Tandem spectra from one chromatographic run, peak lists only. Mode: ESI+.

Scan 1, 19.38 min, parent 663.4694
strong (>30%): 551.326 607.390 608.394
medium (5-30%): 495.267 496.273 552.331 609.395
weak (<5%): 439.207 553.334 644.585 645.588

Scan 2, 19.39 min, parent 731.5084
strong (>30%): 70.048 663.451 664.458 715.628
medium (5-30%): 88.075 255.236 303.235 352.918 354.906 357.874 461.338 463.880 607.385 608.399 698.623 716.637 717.638
weak (<5%): 80.950 88.088 120.996 191.174 351.950 353.957 355.877 359.870 360.987 463.339 551.324 663.569 665.464 666.483 697.620 716.109

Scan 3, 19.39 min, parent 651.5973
strong (>30%): 409.383
medium (5-30%): 149.135 177.166 189.164 191.180 203.178 205.193 217.194 229.197 410.388 601.485
weak (<5%): 95.087 109.101 179.180 231.212 245.229 259.241

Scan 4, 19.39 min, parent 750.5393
strong (>30%): 88.075 663.453
medium (5-30%): 89.079 607.386 664.458
weak (<5%): 88.112 665.460

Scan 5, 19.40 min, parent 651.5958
strong (>30%): 409.382
medium (5-30%): 137.133 177.165 179.178 189.162 191.183 203.182 205.195 217.196 229.196 410.389 601.484 602.485
weak (<5%): 95.086 109.101 123.118 149.131 219.221 245.185

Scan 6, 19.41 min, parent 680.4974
strong (>30%): 663.456 664.458
medium (5-30%): 551.329 607.392 608.394 665.459

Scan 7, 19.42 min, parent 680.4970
strong (>30%): 663.455 664.456
medium (5-30%): 551.329 607.391 608.393 665.459

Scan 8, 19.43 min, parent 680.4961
strong (>30%): 663.453 664.456
medium (5-30%): 551.328 607.391 608.394 665.459
weak (<5%): 88.075

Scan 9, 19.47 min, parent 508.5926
strong (>30%): 489.414 490.416
medium (5-30%): 471.403 473.474 491.417 491.478 492.420
weak (<5%): 237.134 472.403 475.399 492.471

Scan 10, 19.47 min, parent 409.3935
strong (>30%): 95.085 109.101 123.116 137.133 149.132 177.164 189.164 191.180 203.180 205.196 217.195 219.211 229.196 231.211
medium (5-30%): 81.070 107.085 111.116 121.100 135.117 138.135 147.117 150.136 151.148 163.148 179.180 190.168 192.183 193.195 204.183 206.199 230.200 245.227 257.226 259.242 271.243 285.258

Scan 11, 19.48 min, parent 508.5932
strong (>30%): 489.415 490.416
medium (5-30%): 471.403 491.416 491.484 492.420
weak (<5%): 455.458 472.405 475.399

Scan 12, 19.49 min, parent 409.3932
strong (>30%): 95.085 109.101 123.117 137.132 149.133 163.148 177.164 189.164 191.180 203.180 205.196 217.195 219.211 229.196 231.211
medium (5-30%): 81.069 107.085 111.116 121.100 135.116 138.136 151.146 161.133 175.149 179.180 190.167 192.183 204.184 206.199 218.200 230.200 245.227 257.226 259.241 271.243 285.257

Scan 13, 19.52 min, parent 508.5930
strong (>30%): 489.415 490.417
medium (5-30%): 471.407 491.416
weak (<5%): 472.412 473.400 475.396 491.479 492.417

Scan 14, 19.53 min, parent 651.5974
strong (>30%): 409.384
medium (5-30%): 191.181 203.179 205.197 229.196 410.386 601.489
weak (<5%): 109.100 137.133 177.163 179.179 189.167 217.197 219.215 231.210

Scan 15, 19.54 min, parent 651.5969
strong (>30%): 409.383
medium (5-30%): 137.133 177.164 179.181 189.165 191.181 203.180 205.196 229.196 410.387 601.481 602.485
weak (<5%): 109.100 123.117 217.199

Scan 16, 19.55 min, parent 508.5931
strong (>30%): 489.414 490.417
medium (5-30%): 471.407 472.410 491.413 492.414
weak (<5%): 237.133 475.402

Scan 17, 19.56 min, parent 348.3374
strong (>30%): 239.241 290.164 313.271 331.294
medium (5-30%): 76.959 89.057 95.084 96.019 107.056 109.104 119.084 135.067 137.008 143.096 151.095 169.084 181.120 183.169 190.102 211.070 217.108 227.202 227.988 229.015 240.235 248.160 249.147 257.254 277.219 281.269 304.267 306.042 315.288 330.287 330.320 331.108

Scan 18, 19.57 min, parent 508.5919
strong (>30%): 489.415 490.418
medium (5-30%): 471.406 491.415 492.411
weak (<5%): 472.402 473.409 475.403

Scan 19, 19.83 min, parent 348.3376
strong (>30%): 239.237 313.275 326.834 329.283
medium (5-30%): 76.993 77.005 78.020 89.057 91.055 95.084 101.045 107.073 109.100 137.024 149.066 149.083 150.107 153.095 157.111 187.064 189.021 210.989 213.000 230.134 231.123 231.147 248.153 249.153 253.299 278.074 290.115 290.166 291.159 294.271 330.323 331.283

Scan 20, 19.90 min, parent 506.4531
strong (>30%): 489.414 490.418
medium (5-30%): 471.406 491.412
weak (<5%): 472.411

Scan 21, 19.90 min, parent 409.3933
strong (>30%): 95.085 109.101 137.132 149.132 177.164 191.180 203.180 205.196 217.196 219.211 231.211
medium (5-30%): 81.070 107.084 111.117 121.101 123.116 135.116 147.116 161.134 163.148 178.168 179.179 189.164 192.184 204.183 206.199 218.198 220.215 229.196 243.212 245.228 257.227 259.242 271.242 285.258 299.272

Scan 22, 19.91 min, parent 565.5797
strong (>30%): 281.294 282.279 299.305 309.326 310.311 327.337
medium (5-30%): 283.280 300.307 311.315 328.341 547.437 548.440

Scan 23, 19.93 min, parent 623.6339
strong (>30%): 191.179 409.382 423.362 424.360 565.561 566.569
medium (5-30%): 95.084 102.058 130.991 133.106 138.136 147.122 149.134 173.135 175.037 175.155 189.130 195.176 205.198 229.191 231.177 231.205 282.282 285.252 299.342 309.326 327.334 350.161 410.390 411.402 441.018 517.357 537.546 577.385 579.355 622.020

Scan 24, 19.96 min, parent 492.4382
strong (>30%): 475.400 476.404
medium (5-30%): 457.390 477.402 490.419
weak (<5%): 171.017 239.111 458.391 474.418

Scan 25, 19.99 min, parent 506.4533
strong (>30%): 489.414 490.417
medium (5-30%): 471.402 491.414
weak (<5%): 492.412

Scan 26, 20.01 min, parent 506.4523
strong (>30%): 489.420 490.423
medium (5-30%): 471.410 491.424
weak (<5%): 472.415

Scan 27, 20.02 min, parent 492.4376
strong (>30%): 475.404 476.409
medium (5-30%): 457.396 477.407 490.422
weak (<5%): 171.017 223.118

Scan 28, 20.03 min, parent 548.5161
strong (>30%): 107.051 149.063 167.075 419.362 475.425
medium (5-30%): 150.067 163.117 168.077 205.129 420.365 476.426
weak (<5%): 108.055 219.181

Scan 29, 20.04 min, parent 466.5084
strong (>30%): 466.510
medium (5-30%): 433.310
weak (<5%): 113.134 434.304 437.335 464.294

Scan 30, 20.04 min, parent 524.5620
strong (>30%): 111.120 131.094 209.058 405.419 466.506 506.517 507.469 522.569 522.611
medium (5-30%): 111.080 113.071 125.096 139.111 139.146 155.078 157.122 197.233 198.203 204.030 221.103 247.242 261.920 265.179 275.273 279.132 297.232 336.910 361.226 376.346 408.160 433.294 441.840 457.206 474.224 505.113 509.420

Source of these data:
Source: Euphorbia horrida
Instrument: Maxis II q-TOF
Preparation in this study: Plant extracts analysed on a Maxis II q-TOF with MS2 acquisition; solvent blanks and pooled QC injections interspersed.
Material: stem
Study: Various plant parts
Tags: Euphorbia, LC-MS
